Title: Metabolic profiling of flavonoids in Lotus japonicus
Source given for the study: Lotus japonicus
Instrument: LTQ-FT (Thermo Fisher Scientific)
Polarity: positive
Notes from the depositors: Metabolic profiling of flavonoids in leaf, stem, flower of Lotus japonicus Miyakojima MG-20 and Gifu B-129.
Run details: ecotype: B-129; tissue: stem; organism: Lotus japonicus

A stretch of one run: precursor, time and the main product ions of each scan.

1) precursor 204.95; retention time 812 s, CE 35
#mass/charge;I(rel)
188.05;100.0

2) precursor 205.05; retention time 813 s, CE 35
#mass/charge;I(rel)
187.98;100.0

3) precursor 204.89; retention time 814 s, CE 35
#mass/charge;I(rel)
188.02;100.0

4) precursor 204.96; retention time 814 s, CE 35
#mass/charge;I(rel)
188.02;100.0

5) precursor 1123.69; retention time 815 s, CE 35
#mass/charge;I(rel)
994.61;6.7
995.61;4.4
1065.67;100.0
1066.61;55.3
1067.60;20.0
1105.66;22.2
1106.68;13.7
1107.75;5.5

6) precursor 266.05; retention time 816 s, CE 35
#mass/charge;I(rel)
249.06;100.0

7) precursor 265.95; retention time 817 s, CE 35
#mass/charge;I(rel)
249.09;100.0

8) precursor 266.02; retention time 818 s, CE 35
#mass/charge;I(rel)
249.07;100.0

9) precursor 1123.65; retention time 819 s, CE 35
#mass/charge;I(rel)
994.65;7.3
1065.67;100.0
1066.63;60.4
1067.73;19.8
1095.55;4.6
1105.65;24.1
1106.62;15.0
1107.71;4.9

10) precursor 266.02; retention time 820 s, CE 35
#mass/charge;I(rel)
249.09;100.0

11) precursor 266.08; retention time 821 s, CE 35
#mass/charge;I(rel)
249.07;100.0

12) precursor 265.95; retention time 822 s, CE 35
#mass/charge;I(rel)
249.06;100.0
